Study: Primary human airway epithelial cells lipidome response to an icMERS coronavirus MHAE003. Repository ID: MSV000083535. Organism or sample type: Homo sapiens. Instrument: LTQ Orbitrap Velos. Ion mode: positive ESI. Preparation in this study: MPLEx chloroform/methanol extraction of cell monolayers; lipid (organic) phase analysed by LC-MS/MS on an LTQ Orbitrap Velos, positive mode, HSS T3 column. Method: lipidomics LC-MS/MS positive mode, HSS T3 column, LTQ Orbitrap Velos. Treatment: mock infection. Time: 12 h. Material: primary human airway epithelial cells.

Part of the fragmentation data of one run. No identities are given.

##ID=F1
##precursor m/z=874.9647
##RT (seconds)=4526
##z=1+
1) 562.9000 | 11
2) 575.7783 | 16
3) 590.9893 | 10
4) 619.0528 | 9
5) 689.9659 | 24
6) 856.2971 | 11
7) 857.2445 | 100
8) 858.2410 | 83
$$$$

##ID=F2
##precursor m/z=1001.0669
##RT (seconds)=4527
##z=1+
1) 622.8407 | 5
2) 645.9335 | 3
3) 888.3108 | 5
4) 927.4529 | 8
5) 941.6451 | 7
6) 942.4736 | 4
7) 943.4211 | 8
8) 945.3036 | 8
9) 948.3232 | 3
10) 959.2791 | 5
11) 965.4426 | 9
12) 966.3055 | 39
13) 967.1473 | 3
14) 969.5497 | 4
15) 971.2750 | 6
16) 982.3784 | 25
17) 983.3488 | 100
18) 984.3551 | 48
$$$$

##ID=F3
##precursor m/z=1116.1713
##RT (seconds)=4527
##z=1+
1) 555.6582 | 6
2) 611.6036 | 6
3) 761.2498 | 7
4) 808.1680 | 12
5) 817.0776 | 9
6) 860.2960 | 26
7) 863.7859 | 15
8) 864.6602 | 10
9) 962.8127 | 5
10) 1032.2611 | 7
11) 1058.3929 | 6
12) 1060.3856 | 57
13) 1070.3485 | 8
14) 1072.2095 | 10
15) 1080.6125 | 13
16) 1096.8896 | 8
17) 1098.4696 | 100
18) 1099.4160 | 18
$$$$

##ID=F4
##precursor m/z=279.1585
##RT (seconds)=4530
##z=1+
1) 149.0885 | 21
2) 205.0912 | 100
3) 222.2651 | 2
$$$$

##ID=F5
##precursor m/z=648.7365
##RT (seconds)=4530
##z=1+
1) 647.7260 | 22
2) 648.3561 | 1
3) 648.4047 | 1
4) 648.4562 | 1
5) 648.5032 | 1
6) 648.5547 | 1
7) 648.7363 | 100
8) 648.9553 | 1
9) 649.0018 | 1
$$$$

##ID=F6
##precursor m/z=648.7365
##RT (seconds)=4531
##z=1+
1) 648.3691 | 38
2) 649.0703 | 100
$$$$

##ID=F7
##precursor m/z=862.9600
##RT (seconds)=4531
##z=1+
1) 282.3154 | 5
2) 283.3188 | 3
3) 296.3309 | 9
4) 297.3344 | 6
5) 300.3257 | 41
6) 301.3292 | 25
7) 302.3321 | 3
8) 328.3570 | 3
9) 329.3603 | 2
10) 338.3777 | 3
11) 352.3935 | 5
12) 353.3968 | 4
13) 356.3885 | 22
14) 357.3916 | 17
15) 358.3947 | 2
16) 843.9443 | 8
17) 844.9480 | 5
18) 862.9592 | 100
$$$$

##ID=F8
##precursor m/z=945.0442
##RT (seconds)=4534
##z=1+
1) 92.1110 | 2
2) 95.0848 | 4
3) 97.1011 | 8
4) 111.1168 | 8
5) 117.8794 | 2
6) 125.1328 | 4
7) 140.1427 | 3
8) 171.0889 | 3
9) 217.1147 | 3
10) 251.7713 | 3
11) 268.2998 | 3
12) 300.3289 | 6
13) 356.3822 | 3
14) 370.3737 | 3
15) 860.6629 | 3
16) 926.0280 | 3
17) 927.0306 | 4
18) 945.0325 | 100
$$$$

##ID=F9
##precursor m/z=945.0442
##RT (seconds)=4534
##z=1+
1) 225.2821 | 3
2) 621.0062 | 2
3) 782.6761 | 2
4) 885.1039 | 4
5) 909.0702 | 3
6) 910.2430 | 3
7) 915.3591 | 3
8) 926.3384 | 16
9) 927.3212 | 59
10) 928.2520 | 100
$$$$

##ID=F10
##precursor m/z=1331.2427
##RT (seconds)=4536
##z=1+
1) 546.7275 | 5
2) 666.0562 | 21
3) 667.0004 | 15
4) 668.0452 | 7
5) 722.9253 | 6
6) 1189.8760 | 6
7) 1218.7859 | 5
8) 1231.5707 | 6
9) 1233.4061 | 11
10) 1270.6987 | 5
11) 1272.7186 | 10
12) 1273.7787 | 6
13) 1274.8151 | 13
14) 1286.6769 | 6
15) 1313.9027 | 24
16) 1314.9152 | 71
17) 1315.6202 | 100
18) 1316.4142 | 5
$$$$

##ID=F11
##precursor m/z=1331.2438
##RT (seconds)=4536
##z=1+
1) 341.4051 | 4
2) 664.9418 | 25
3) 666.0746 | 56
4) 666.9602 | 34
5) 667.9248 | 4
6) 681.9458 | 7
7) 694.9639 | 7
8) 850.0460 | 4
9) 994.1996 | 5
10) 1158.6219 | 11
11) 1218.5414 | 4
12) 1271.4167 | 4
13) 1272.5709 | 7
14) 1273.6558 | 8
15) 1300.5822 | 5
16) 1312.7021 | 19
17) 1313.7281 | 32
18) 1314.5951 | 100
$$$$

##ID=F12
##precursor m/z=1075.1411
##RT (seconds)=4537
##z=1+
1) 95.0850 | 22
2) 106.9075 | 10
3) 109.1011 | 27
4) 111.1170 | 11
5) 115.0751 | 27
6) 123.1168 | 13
7) 364.7947 | 9
8) 516.2408 | 10
9) 552.6094 | 15
10) 557.3971 | 10
11) 609.6788 | 12
12) 614.5322 | 23
13) 680.2602 | 9
14) 807.7255 | 10
15) 815.9559 | 10
16) 819.0335 | 9
17) 909.4905 | 9
18) 1075.1353 | 100
$$$$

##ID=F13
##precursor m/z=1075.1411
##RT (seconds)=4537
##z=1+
1) 524.8627 | 9
2) 552.9266 | 12
3) 608.9257 | 7
4) 614.7661 | 18
5) 945.6576 | 7
6) 988.4618 | 7
7) 999.0676 | 21
8) 1005.5874 | 8
9) 1011.4801 | 12
10) 1016.7218 | 8
11) 1018.4335 | 7
12) 1020.3895 | 10
13) 1023.4128 | 11
14) 1027.5653 | 7
15) 1029.1720 | 43
16) 1041.4998 | 9
17) 1058.3474 | 100
18) 1059.4421 | 13
$$$$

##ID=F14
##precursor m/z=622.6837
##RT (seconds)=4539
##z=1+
1) 604.8864 | 100
2) 605.6455 | 4
$$$$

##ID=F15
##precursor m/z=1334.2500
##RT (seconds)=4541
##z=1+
1) 695.9630 | 19
2) 722.8935 | 12
3) 723.9945 | 21
4) 749.9958 | 11
5) 752.0173 | 14
6) 1220.7107 | 15
7) 1246.7385 | 20
8) 1262.6604 | 11
9) 1274.6924 | 37
10) 1275.8700 | 9
11) 1277.0507 | 18
12) 1278.5812 | 24
13) 1297.7498 | 11
14) 1302.7240 | 10
15) 1315.8693 | 68
16) 1316.8706 | 93
17) 1317.6379 | 100
18) 1318.7415 | 11
$$$$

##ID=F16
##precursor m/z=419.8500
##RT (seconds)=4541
1) 127.1532 | 36
2) 149.9550 | 8
3) 275.2448 | 100
4) 291.7296 | 3
5) 293.3121 | 24
6) 294.2437 | 3
7) 305.3788 | 4
8) 344.3958 | 3
9) 345.3801 | 3
10) 349.3683 | 7
11) 359.3965 | 7
12) 360.7643 | 9
13) 362.4321 | 6
14) 365.4521 | 4
15) 383.4351 | 5
16) 384.8915 | 6
17) 403.4864 | 9
18) 412.0822 | 2
$$$$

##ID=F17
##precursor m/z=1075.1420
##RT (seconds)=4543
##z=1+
1) 579.0541 | 12
2) 579.9581 | 9
3) 664.0820 | 12
4) 804.2706 | 7
5) 943.6150 | 7
6) 998.2103 | 24
7) 1004.5219 | 12
8) 1010.5627 | 17
9) 1014.9760 | 10
10) 1018.5778 | 10
11) 1019.3573 | 12
12) 1022.5922 | 19
13) 1024.3911 | 14
14) 1028.1685 | 63
15) 1029.4148 | 10
16) 1056.7395 | 42
17) 1057.5702 | 100
18) 1058.4681 | 14
$$$$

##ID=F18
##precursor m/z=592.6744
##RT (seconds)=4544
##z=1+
1) 574.6312 | 100
$$$$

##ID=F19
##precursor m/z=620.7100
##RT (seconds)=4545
1) 602.7976 | 100
$$$$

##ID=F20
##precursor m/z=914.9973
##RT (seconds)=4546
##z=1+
1) 831.1610 | 4
2) 855.2366 | 6
3) 857.2056 | 9
4) 859.2300 | 4
5) 879.1870 | 8
6) 880.2373 | 7
7) 897.1956 | 100
8) 898.2035 | 79
$$$$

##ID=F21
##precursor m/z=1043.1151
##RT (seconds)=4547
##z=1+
1) 538.9335 | 5
2) 647.0540 | 3
3) 719.0492 | 3
4) 861.1560 | 3
5) 959.2809 | 4
6) 969.4141 | 12
7) 983.4030 | 3
8) 990.3708 | 17
9) 998.1001 | 2
10) 999.2355 | 3
11) 1001.4248 | 3
12) 1007.5253 | 7
13) 1008.4244 | 100
14) 1009.3813 | 5
15) 1013.5549 | 5
16) 1024.5615 | 16
17) 1025.4034 | 57
18) 1026.4659 | 53
$$$$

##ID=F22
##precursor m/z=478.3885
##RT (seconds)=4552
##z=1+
1) 319.0569 | 11
2) 337.3970 | 47
3) 361.2951 | 14
4) 365.0045 | 11
5) 366.4299 | 17
6) 380.7020 | 18
7) 389.4394 | 11
8) 418.4209 | 64
9) 422.4799 | 18
10) 432.6844 | 21
11) 434.4945 | 11
12) 435.4615 | 14
13) 436.4356 | 23
14) 443.5352 | 11
15) 448.8970 | 10
16) 450.6808 | 29
17) 459.7791 | 100
18) 462.7558 | 10
$$$$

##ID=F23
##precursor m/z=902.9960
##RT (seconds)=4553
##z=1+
1) 590.8831 | 19
2) 603.7461 | 20
3) 647.0000 | 8
4) 665.9363 | 8
5) 667.0183 | 17
6) 885.2928 | 71
7) 886.2494 | 100
$$$$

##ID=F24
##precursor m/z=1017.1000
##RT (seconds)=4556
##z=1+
1) 105.9319 | 4
2) 115.1270 | 4
3) 272.2873 | 4
4) 277.1884 | 4
5) 312.8567 | 5
6) 316.6727 | 5
7) 662.7123 | 17
8) 924.7906 | 5
9) 931.0773 | 6
10) 1017.0853 | 100
$$$$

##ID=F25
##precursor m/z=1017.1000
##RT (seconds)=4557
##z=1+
1) 550.9387 | 2
2) 663.1129 | 4
3) 957.2921 | 2
4) 964.3264 | 3
5) 982.3398 | 4
6) 987.4637 | 3
7) 998.4722 | 6
8) 999.3865 | 18
9) 1000.3777 | 100
$$$$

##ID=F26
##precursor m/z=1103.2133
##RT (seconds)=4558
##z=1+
1) 580.9439 | 7
2) 607.9685 | 29
3) 609.0188 | 35
4) 717.7510 | 9
5) 776.6550 | 15
6) 782.8419 | 12
7) 856.9395 | 7
8) 920.2483 | 8
9) 981.1829 | 10
10) 993.3094 | 9
11) 1029.5282 | 7
12) 1043.6409 | 10
13) 1044.3295 | 9
14) 1047.3226 | 33
15) 1048.1622 | 9
16) 1067.9209 | 27
17) 1085.5046 | 100
18) 1086.4669 | 10
$$$$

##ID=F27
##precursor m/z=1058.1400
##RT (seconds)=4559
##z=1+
1) 356.7009 | 2
2) 606.8799 | 3
3) 676.4936 | 2
4) 805.5692 | 3
5) 873.5317 | 2
6) 945.3427 | 2
7) 961.5640 | 3
8) 998.0797 | 6
9) 998.8514 | 2
10) 1002.3639 | 3
11) 1005.4436 | 4
12) 1015.2981 | 3
13) 1022.2336 | 3
14) 1023.4746 | 8
15) 1028.5142 | 2
16) 1039.4747 | 5
17) 1040.4308 | 40
18) 1041.4941 | 100
$$$$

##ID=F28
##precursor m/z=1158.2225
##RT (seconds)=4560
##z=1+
1) 92.0696 | 43
2) 93.9082 | 42
3) 187.0304 | 38
4) 339.7885 | 52
5) 390.8279 | 50
6) 518.7922 | 48
7) 524.2121 | 53
8) 548.6174 | 46
9) 599.6875 | 42
10) 839.9987 | 49
11) 922.0347 | 45
12) 1080.7932 | 47
13) 1093.8204 | 51
14) 1158.2269 | 100
$$$$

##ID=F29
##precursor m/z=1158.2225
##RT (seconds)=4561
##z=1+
1) 556.6470 | 8
2) 608.3005 | 7
3) 802.2028 | 9
4) 845.1177 | 7
5) 850.6353 | 11
6) 934.9730 | 8
7) 977.0934 | 7
8) 1005.2936 | 7
9) 1031.2642 | 7
10) 1070.4319 | 6
11) 1091.4775 | 6
12) 1099.5829 | 10
13) 1101.1865 | 9
14) 1103.3580 | 52
15) 1118.6667 | 7
16) 1124.8346 | 9
17) 1130.2395 | 12
18) 1141.5135 | 100
$$$$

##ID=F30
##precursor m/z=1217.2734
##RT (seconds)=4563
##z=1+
1) 300.3396 | 5
2) 361.2271 | 6
3) 442.1109 | 5
4) 552.6036 | 28
5) 553.6077 | 28
6) 580.6375 | 11
7) 581.6485 | 9
8) 608.6671 | 100
9) 609.6703 | 89
10) 637.7079 | 12
11) 664.7353 | 26
12) 665.7349 | 32
13) 672.9558 | 5
14) 691.7814 | 8
15) 696.8077 | 7
16) 1032.8767 | 5
17) 1104.9976 | 6
18) 1217.2632 | 94
$$$$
